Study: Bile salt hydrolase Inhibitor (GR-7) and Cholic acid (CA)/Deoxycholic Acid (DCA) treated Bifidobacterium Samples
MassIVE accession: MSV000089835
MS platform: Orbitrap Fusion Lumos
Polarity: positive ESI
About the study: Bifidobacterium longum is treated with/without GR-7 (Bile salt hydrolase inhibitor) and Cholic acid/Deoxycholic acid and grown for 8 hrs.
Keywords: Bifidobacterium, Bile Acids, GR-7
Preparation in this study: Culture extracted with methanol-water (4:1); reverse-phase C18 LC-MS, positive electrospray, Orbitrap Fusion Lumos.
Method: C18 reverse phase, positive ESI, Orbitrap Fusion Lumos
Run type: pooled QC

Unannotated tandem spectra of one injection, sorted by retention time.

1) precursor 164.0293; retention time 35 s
62.982:100 120.003:78 164.030:39

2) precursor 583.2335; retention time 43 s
583.234:100 482.186:14 521.233:9 339.128:9 367.122:8 565.223:5 539.205:2 464.175:2 350.996:2 256.091:2 309.117:2 385.133:2 277.128:2 321.117:1 503.222:1 179.126:1 226.079:1 223.789:1 155.127:1 323.969:1 491.222:1 339.992:1

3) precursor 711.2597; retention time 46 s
595.277:100 413.206:99 296.126:88 711.265:71 613.287:67 344.184:64 321.158:54 478.197:49 167.083:44 227.104:36 349.153:33 139.088:26 576.175:23 577.266:17 199.109:16 229.120:16 250.120:15 693.252:14 450.200:14 368.088:11 326.173:11 496.206:10 165.066:10 594.185:10 278.115:8 268.130:8 84.045:8 183.078:7

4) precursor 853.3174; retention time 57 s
637.207:100 853.317:48 509.148:17 620.180:16 285.119:15 438.111:10 526.175:9 217.118:8 619.197:6 345.177:5 327.166:5 183.076:5 200.103:5 311.135:5 101.071:5 155.081:5 310.053:4 421.085:4 328.161:4 602.169:4 734.259:3 223.020:3 310.151:3 238.082:3 492.121:3 317.091:3 474.111:3 275.015:3

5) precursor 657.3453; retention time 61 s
332.146:100 215.139:20 185.092:19 235.093:15 157.097:12 314.135:10 203.139:6 86.096:5 455.214:5 510.220:4 148.061:4 167.082:3 423.188:3 296.125:2 639.263:2

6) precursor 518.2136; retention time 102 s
371.146:100 353.135:53 120.081:22 335.124:16 206.066:16 224.077:11 242.087:9 262.080:4 86.096:3 289.119:3 307.130:3 70.065:3 216.074:3 84.081:3 317.114:2 110.071:2 336.108:2

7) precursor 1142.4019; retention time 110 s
590.179:100 591.185:98 560.168:77 152.057:65 1126.917:47 794.510:45 780.396:44 733.011:43 1142.397:41 421.480:38 206.017:37 571.768:37 233.058:34

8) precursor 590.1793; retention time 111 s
178.304:100 178.293:54 148.084:27 148.076:19 154.357:5 92.240:5 79.736:5 444.977:5 176.635:5 96.348:4 78.657:4 77.297:4

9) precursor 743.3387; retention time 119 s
743.345:100 497.239:42 129.103:30 84.081:15 479.228:12 368.196:7 247.113:7 84.045:6 129.067:6 240.136:5 195.114:4 469.244:4 205.099:3 351.169:3 240.099:2 150.059:2 222.125:2 181.098:2 594.293:2 480.211:2 223.109:2 258.146:1 286.142:1 212.141:1 213.125:1 177.103:1 725.332:1 376.156:1

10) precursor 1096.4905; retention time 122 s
740.286:100 611.244:77 868.345:40 851.319:25 723.260:24 483.185:23 369.141:22 500.211:19 594.217:18 241.082:15 357.214:15 757.313:14 226.083:13 386.168:11 339.203:11 337.115:11 243.109:11 466.158:10 229.155:10 240.098:9 354.142:8 258.109:8 438.163:7 368.157:7 351.131:7 465.174:7 448.148:7 372.152:6

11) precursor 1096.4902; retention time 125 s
742.292:100 741.290:66 612.246:58 613.249:53 870.352:43 853.324:33 611.244:32 740.286:26 852.328:24 241.082:21 484.188:19 869.348:17 725.265:17 500.210:16 369.141:15 501.214:15 229.155:14 724.264:14 258.108:14 357.213:13 483.185:13 226.082:12 595.223:12 759.318:12 485.188:12 370.144:11 243.109:11 386.168:10

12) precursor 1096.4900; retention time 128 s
740.286:100 611.243:74 868.345:31 851.318:25 723.259:24 483.184:23 369.141:21 500.211:17 594.217:16 357.213:14 757.312:13 386.167:12 339.203:12 241.082:11 243.109:10 226.082:10 337.114:9 466.157:9 229.154:9 368.157:8 354.141:7 438.163:7 351.130:7 448.147:6 258.108:6 465.173:6 240.098:6 372.152:6

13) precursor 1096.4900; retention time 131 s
740.284:100 611.242:79 868.342:40 483.183:30 500.211:24 851.316:21 723.255:19 339.202:18 594.217:18 241.082:14 369.140:14 337.114:12 357.214:12 757.312:12 229.155:11 243.109:11 386.167:11 354.140:10 438.162:10 226.083:8 240.098:8 195.076:8 258.109:7 466.157:7 818.873:7 465.174:7 370.274:7 995.427:6

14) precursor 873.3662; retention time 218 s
545.192:100 432.108:82 303.065:56 644.260:56 230.114:53 146.027:42 275.070:25 517.197:13 329.183:10 388.118:10 501.203:9 600.271:7 213.087:5 259.075:4 404.112:4 215.139:4 102.055:4 100.022:3 197.129:3 160.043:3 259.092:2 414.096:2

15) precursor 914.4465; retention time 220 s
914.448:100 698.336:43 585.252:13 670.341:11 129.102:9 438.199:7 394.173:6 456.210:6 420.188:6 680.326:5 567.242:5 355.162:4 549.231:3 217.118:3 337.151:3 468.246:3 226.119:3 557.257:2 231.098:2 195.113:2 652.331:2 466.194:2 194.129:2 653.315:2 662.316:2 151.087:1 551.284:1 428.214:1

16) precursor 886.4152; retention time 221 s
670.341:100 886.417:49 324.156:23 653.315:21 227.103:13 437.240:12 199.108:10 635.304:9 522.220:9 409.245:9 195.113:7 551.283:7 573.289:6 767.358:6 340.187:5 868.406:5 850.395:5 296.161:4 296.125:4 126.055:4 869.389:3 98.060:3 540.231:3 851.379:3 534.257:3 102.055:3 652.331:3 569.294:3

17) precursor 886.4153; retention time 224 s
671.345:100 670.342:25 654.318:23 324.156:19 227.103:12 325.159:12 636.308:11 438.243:9 199.108:8 552.286:7 869.409:7 768.361:7 523.224:7 437.240:7 653.319:7 195.113:7 851.399:6 586.292:6 409.245:6 410.249:5 574.292:5 870.393:4 852.383:4 340.188:4 522.221:4 98.060:4 296.162:4 585.289:3

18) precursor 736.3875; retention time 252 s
736.393:100 129.103:34 408.180:31 227.104:20 84.081:13 199.109:11 216.136:11 293.115:7 536.276:5 86.097:4 329.221:3 110.072:3 311.126:3 136.077:2 198.125:2 555.318:2 247.108:2 436.233:2 182.082:2 337.189:2 301.152:2 718.386:1 490.279:1 390.169:1 165.056:1 623.306:1 231.125:1 245.115:1

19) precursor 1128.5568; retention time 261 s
604.299:100 489.235:11 169.133:7 261.124:6 326.171:5 136.076:5 227.103:4 1128.558:4 197.129:3 233.129:3 360.192:3 116.071:3

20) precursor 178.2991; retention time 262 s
75.026:100 132.081:89 95.060:79 78.093:37 164.950:36 99.043:35 80.994:35 108.036:34

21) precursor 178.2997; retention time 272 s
75.026:100 132.081:65 127.861:60 153.827:51 61.998:47 52.943:41

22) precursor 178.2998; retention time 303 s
132.081:100 75.026:49 170.950:42 66.093:39

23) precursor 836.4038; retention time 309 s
244.129:100 505.250:70 504.246:36 245.133:33 147.077:12 675.354:11 437.204:10 233.129:8 342.239:7 783.379:6 717.365:6 801.388:5 262.126:4 269.149:4 579.780:3 696.738:3 234.133:3 120.081:3 110.071:3 136.076:3 214.127:3 136.894:2

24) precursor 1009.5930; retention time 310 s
440.251:100 229.155:61 668.362:55 212.103:30 440.216:7 167.082:7 184.108:5 201.123:5 342.239:5 195.077:4 651.335:4 423.226:3 264.134:3 183.150:3 309.144:2 326.172:2 239.139:2

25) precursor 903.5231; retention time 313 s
229.155:100 342.239:45 562.292:41 360.196:12 211.145:6 183.149:5 316.133:4 104.053:4 185.092:3

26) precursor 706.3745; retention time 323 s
706.379:100 689.353:24 617.368:17 375.240:10 464.251:9 447.225:7 592.336:7 350.208:4 449.276:2 180.028:2 591.351:2 248.091:2 265.117:2 349.223:1 645.362:1 601.373:1 86.097:1 662.387:1 253.154:1 281.130:1 546.330:1 283.128:1 477.272:1 495.282:1 420.261:1 377.218:1 359.244:1 262.155:1

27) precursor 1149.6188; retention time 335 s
659.340:100 245.114:88 489.235:66 217.134:17 415.235:16 387.240:7 268.167:5 392.182:5 560.273:4 659.277:3 489.277:3 273.161:2 316.166:2 574.474:2

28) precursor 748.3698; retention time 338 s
748.375:100 244.167:30 488.291:13 217.135:9 730.365:9 261.092:7 226.157:6 185.093:6 147.114:5 233.097:5 84.081:5 167.083:5 129.103:5 245.130:4 130.087:3 619.332:3 391.237:3 120.082:2 358.146:2 340.135:2 505.215:1 116.071:1 243.081:1 104.054:1 209.130:1 244.145:1 374.174:1 376.172:1

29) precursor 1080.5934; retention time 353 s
1080.596:100 852.485:91 866.464:40 638.352:16 620.342:14 308.198:12 183.150:11 765.416:10 409.246:10 537.305:10 215.139:9 753.380:8 834.474:7 391.235:7 1062.587:6 848.453:6 610.357:5 211.145:5 294.182:4 637.357:4 230.114:4 195.113:4 426.273:4 853.469:4 519.294:3 524.274:3 126.055:3 312.192:3

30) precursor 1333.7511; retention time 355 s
576.351:100 251.151:18 211.144:14 326.208:14 223.156:12 183.149:10 461.288:7 178.134:7 758.408:6 344.182:3 588.303:3
